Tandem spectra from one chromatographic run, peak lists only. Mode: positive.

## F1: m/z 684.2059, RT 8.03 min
73.0482	1
147.0657	2
207.0316	3
221.0838	7
266.9993	3
281.0508	4
295.1037	2
324.9884	1
341.0182	22
355.0707	14
400.9865	3
429.0902	34
445.1169	1
475.0026	1
489.0554	1
651.1434	1
684.2048	100

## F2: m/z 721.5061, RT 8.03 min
59.0641	4
83.0874	1
100.1138	3
101.1149	1
184.0708	1
328.2957	1
369.3473	2
370.3597	1
399.3035	1
400.3232	1
579.5361	1
580.5397	17
580.5695	1
603.5860	1
604.5781	1
616.1691	1
616.1944	1
704.5662	1
719.2153	1
721.5055	100

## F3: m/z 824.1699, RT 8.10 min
184.0732	2
640.5982	75
641.6006	9
764.5944	100
765.6013	16
806.7059	2
824.1714	10

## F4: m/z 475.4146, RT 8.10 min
107.0475	74
149.0215	7
149.0600	86
163.1142	12
167.0744	31
205.1257	4
251.0522	28
295.1902	31
307.1003	26
307.1135	40
363.1753	78
415.2554	21
415.2782	18
419.2364	49
419.3470	100
419.3636	55
475.4209	75

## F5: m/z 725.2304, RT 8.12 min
59.0632	23
59.0690	5
335.1248	95
357.2044	13
413.2681	90
643.5306	35
665.4378	35
668.5873	18
725.2300	100

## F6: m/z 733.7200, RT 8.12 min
59.0624	2
88.1124	22
184.0711	6
309.2770	1
313.2748	17
314.2780	9
369.3365	2
370.3517	4
420.3220	7
421.3333	6
547.3177	1
548.3301	2
548.3550	3
553.4543	2
592.5724	8
610.5765	4
616.1687	2
616.6285	6
628.6024	16
646.5913	2
646.6143	5
646.6353	1
673.4774	2
715.6014	7
716.5535	2
733.7192	100

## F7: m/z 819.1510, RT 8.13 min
184.0735	66
185.0790	13
429.2347	10
429.2538	5
754.5270	6
758.4926	13
759.4297	26
760.6048	26
765.6189	13
801.6711	20
813.6577	20
814.6625	13
814.6826	7
819.1418	100

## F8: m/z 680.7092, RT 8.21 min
88.1128	5
383.1381	1
439.2017	3
495.2660	16
551.3277	21
565.5144	2
593.6016	3
607.3912	29
617.6105	2
663.4529	100
680.7010	37

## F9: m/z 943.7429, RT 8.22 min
104.1069	2
184.0726	6
413.2677	100
553.3627	3
553.3909	5
553.4583	29
576.5178	1
603.2700	1
639.4955	1
682.6627	1
778.6034	2
812.6032	2
815.6960	6
821.7057	2
826.6528	2
837.6819	8
838.6572	4
839.6719	3
842.6331	2
842.6591	17
842.7007	3
842.7352	2
844.7072	3
844.7503	2
856.6564	2
856.6848	10
883.6486	1
883.6711	2
883.7005	2
923.6972	3

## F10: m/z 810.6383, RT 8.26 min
184.0732	38
669.6190	100
751.5318	2

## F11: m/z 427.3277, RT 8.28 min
59.0647	1
86.0974	1
88.1142	1
104.1087	1
118.9202	1
121.0991	1
136.9317	1
139.1099	2
162.9454	11
184.0738	2
185.1171	3
222.0214	4
262.9855	1
264.2704	8
295.2064	1
297.2454	1
308.1988	1
315.2502	1
368.3910	1
376.3896	1
383.1768	1
397.7915	1
406.3398	1
418.3220	17
427.3269	100

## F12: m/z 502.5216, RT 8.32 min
71.0884	3
88.1132	7
89.0617	11
100.1091	1
102.1251	2
107.0730	38
133.0883	2
209.1218	1
222.0162	1
289.2730	27
303.2833	7
303.3025	2
359.2114	9
438.4564	6
485.3447	18
485.5072	8
502.5175	100

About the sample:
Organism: Rattus norvegicus
Method: RP LC-QTOF
Sex: Male
Strain: high capacity runner (HCR)
Treatment: untrained control
Material: plasma
Time: 4 week of age
Data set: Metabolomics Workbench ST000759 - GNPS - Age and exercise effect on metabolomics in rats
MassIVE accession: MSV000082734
